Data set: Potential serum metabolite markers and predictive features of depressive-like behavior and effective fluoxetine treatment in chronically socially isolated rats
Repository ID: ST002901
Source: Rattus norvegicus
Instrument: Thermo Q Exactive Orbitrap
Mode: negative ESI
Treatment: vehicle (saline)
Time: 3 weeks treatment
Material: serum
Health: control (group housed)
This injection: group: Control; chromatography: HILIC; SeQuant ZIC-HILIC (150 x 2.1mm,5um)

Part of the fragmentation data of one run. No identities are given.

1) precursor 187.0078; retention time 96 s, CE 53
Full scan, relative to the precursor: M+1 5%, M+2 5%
71.0139(1)
79.9577(25)
80.9657(2)
95.0511(2)
106.0437(5)
107.0264(2)
107.0515(100)
115.0222(48)
123.0466(5)
155.8940(1)
187.0082(24)

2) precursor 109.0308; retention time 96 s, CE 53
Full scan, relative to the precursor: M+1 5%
59.0576(2)
73.9469(2)
82.9754(2)
91.0196(4)
109.0308(100)

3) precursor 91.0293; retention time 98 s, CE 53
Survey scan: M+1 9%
52.1162(2)
56.7451(2)
57.0098(2)
69.1168(2)
69.6941(2)
91.0293(100)

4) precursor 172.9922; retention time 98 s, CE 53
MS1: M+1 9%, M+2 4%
62.9246(9)
75.8728(10)
91.9762(13)
94.0388(100)
113.1232(11)
129.8762(12)

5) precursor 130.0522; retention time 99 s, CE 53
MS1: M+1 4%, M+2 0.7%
58.0297(42)
74.0250(100)
86.0619(6)
88.0411(58)
130.0523(22)

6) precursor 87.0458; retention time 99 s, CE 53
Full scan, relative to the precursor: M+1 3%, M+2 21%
51.2196(1)
58.3859(1)
61.7493(1)
69.0346(7)
87.0458(100)

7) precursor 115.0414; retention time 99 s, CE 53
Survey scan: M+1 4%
56.0332(14)
71.6820(15)
78.3227(17)
79.1425(19)
89.8353(17)
96.8650(18)
103.6430(16)
115.0415(100)

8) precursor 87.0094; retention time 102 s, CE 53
69.0346(52)
78.8884(27)
87.0094(100)

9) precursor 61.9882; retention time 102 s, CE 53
61.9883(100)

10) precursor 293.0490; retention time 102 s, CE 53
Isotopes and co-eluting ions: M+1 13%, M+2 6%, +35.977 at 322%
79.9578(27)
81.0351(3)
85.8632(2)
91.9738(3)
96.9612(5)
108.0231(3)
122.0388(30)
125.0256(2)
137.0251(3)
171.0830(9)
213.0928(100)
293.0495(39)

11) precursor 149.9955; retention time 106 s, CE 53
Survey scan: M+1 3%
56.2774(59)
58.4406(71)
63.1632(90)
71.8075(63)
74.1186(75)
74.1687(74)
91.9744(95)
136.2545(74)
149.9957(100)

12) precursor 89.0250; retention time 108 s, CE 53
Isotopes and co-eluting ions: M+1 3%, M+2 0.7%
71.0140(3)
87.0093(2)
89.0252(100)

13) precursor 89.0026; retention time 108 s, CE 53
71.0140(100)
72.9933(19)
87.0093(53)

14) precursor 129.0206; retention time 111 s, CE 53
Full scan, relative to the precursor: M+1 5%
85.0301(100)
101.0255(34)
103.1641(6)
129.0207(39)

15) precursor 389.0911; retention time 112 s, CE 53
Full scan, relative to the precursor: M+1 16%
57.9881(7)
79.9577(100)
80.9657(23)
137.0258(19)
180.0436(10)
223.8199(10)
235.0985(10)
389.0891(50)

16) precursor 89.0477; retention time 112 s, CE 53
71.0139(100)
87.0094(67)

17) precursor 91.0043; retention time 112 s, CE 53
61.2999(81)
87.0943(100)

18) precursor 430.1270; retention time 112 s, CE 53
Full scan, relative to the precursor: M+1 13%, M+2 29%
140.8523(91)
194.9969(100)
275.2898(98)
346.1273(96)

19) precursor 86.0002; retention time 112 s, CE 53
79.3241(24)
86.0002(100)

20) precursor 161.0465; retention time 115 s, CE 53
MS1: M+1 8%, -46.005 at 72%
87.0095(100)
91.9753(24)
148.0213(16)
161.0445(20)

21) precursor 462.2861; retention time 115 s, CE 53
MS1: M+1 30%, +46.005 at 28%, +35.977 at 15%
74.0247(10)
82.0305(9)
84.0781(5)
91.9732(12)
290.7633(5)
380.2547(7)
391.7412(7)
462.2865(100)

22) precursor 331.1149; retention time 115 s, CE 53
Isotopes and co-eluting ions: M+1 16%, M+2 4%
54.0249(28)
89.0251(100)
91.9747(38)
98.8700(34)
105.0649(34)
155.8068(31)

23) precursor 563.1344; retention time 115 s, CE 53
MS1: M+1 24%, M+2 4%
51.9906(41)
79.9580(73)
119.0517(62)
121.0310(100)
142.1340(44)
321.0441(93)

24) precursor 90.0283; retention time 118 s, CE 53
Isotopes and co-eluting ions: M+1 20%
61.0405(1)
72.0174(3)
88.0131(2)
90.0286(100)

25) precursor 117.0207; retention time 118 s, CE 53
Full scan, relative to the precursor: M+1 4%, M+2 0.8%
55.0187(4)
71.0503(2)
73.0297(100)
99.0098(7)
99.9269(3)
117.0208(18)

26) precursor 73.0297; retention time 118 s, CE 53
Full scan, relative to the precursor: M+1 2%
54.5676(1)
55.0187(11)
73.0297(100)

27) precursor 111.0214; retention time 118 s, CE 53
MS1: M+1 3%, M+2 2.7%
63.1960(3)
64.1237(4)
67.2402(3)
91.9744(5)
108.5010(4)
111.0214(100)

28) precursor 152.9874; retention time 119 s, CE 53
52.0794(4)
73.0298(4)
79.9577(100)
80.9655(38)
91.9742(5)
96.9609(42)
104.1319(5)
152.9876(52)

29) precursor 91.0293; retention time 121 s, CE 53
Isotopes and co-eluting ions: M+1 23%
56.9792(10)
67.4451(11)
91.0292(100)

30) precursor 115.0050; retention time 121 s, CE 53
55.5025(96)
63.0446(93)
71.0137(100)
75.8494(99)
77.2006(98)

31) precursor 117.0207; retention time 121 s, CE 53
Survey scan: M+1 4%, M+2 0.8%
56.0222(3)
73.0297(39)
74.0331(100)
81.9634(2)
85.9560(2)
100.0133(12)

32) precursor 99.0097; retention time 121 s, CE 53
55.0187(43)
63.8174(12)
65.5348(14)
67.5283(16)
85.2359(14)
96.9506(16)
99.0100(100)

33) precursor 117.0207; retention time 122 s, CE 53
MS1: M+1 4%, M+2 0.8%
60.9328(13)
73.0297(100)
75.0337(75)
86.9160(16)

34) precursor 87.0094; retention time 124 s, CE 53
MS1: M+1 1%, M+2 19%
51.4726(28)
53.8920(28)
83.0946(29)
87.0094(100)

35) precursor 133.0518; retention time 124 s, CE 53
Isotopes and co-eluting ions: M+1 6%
51.9140(15)
59.0136(19)
71.0139(33)
72.9932(55)
75.0090(25)
77.9890(16)
87.0090(19)
133.0524(100)

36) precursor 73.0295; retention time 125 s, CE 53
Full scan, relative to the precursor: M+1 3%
55.0187(12)
73.0296(100)

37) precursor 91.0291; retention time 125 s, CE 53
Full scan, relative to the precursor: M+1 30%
61.0736(12)
65.0605(9)
68.7019(9)
71.2214(9)
72.4848(9)
91.0294(100)

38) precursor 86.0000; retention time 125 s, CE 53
52.6195(17)
55.5307(19)
74.7208(18)
76.0669(19)
78.3186(18)
86.0004(100)

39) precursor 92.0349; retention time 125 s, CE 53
52.9474(15)
68.9289(18)
71.9873(21)
74.9502(18)
84.8845(17)
92.0353(100)

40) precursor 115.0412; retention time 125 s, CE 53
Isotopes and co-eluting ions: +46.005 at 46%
51.4495(75)
57.5285(93)
58.5922(72)
64.1878(81)
68.9783(78)
86.3450(95)
105.8952(100)

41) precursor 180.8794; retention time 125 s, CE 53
57.9756(100)
59.9714(11)
110.1035(8)
116.9358(24)
180.8794(25)

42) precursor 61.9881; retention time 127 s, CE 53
61.9883(100)

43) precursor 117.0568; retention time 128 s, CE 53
55.0188(9)
73.0296(100)
99.0098(4)
99.9268(2)
117.0572(1)

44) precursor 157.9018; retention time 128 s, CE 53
57.9756(58)
99.9268(100)
131.9230(16)
157.9019(56)

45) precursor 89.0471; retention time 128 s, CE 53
71.0139(100)
87.0095(62)

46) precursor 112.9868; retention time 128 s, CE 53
51.2735(31)
54.8103(32)
57.1324(31)
59.3565(35)
68.9959(100)
90.5299(42)
99.4297(44)
102.2453(36)

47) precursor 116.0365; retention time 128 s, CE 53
60.0703(9)
72.0458(13)
74.0250(100)
89.0525(10)

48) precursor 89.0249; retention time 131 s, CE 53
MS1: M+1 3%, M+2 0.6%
71.0140(3)
87.0095(2)
89.0251(100)

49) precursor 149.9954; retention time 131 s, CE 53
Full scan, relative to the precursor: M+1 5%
78.5729(74)
91.9770(100)
110.9148(91)

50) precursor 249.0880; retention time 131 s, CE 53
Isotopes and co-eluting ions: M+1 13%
79.9578(30)
80.9657(43)
91.9760(24)
120.0470(79)
187.0883(57)
220.9816(24)
231.0782(44)
249.0881(100)

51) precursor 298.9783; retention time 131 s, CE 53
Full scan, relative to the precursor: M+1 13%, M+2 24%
79.9578(34)
80.9654(24)
101.0408(100)
101.9595(14)
126.0039(14)
183.0459(67)
219.0221(17)
233.9815(12)
298.9771(62)
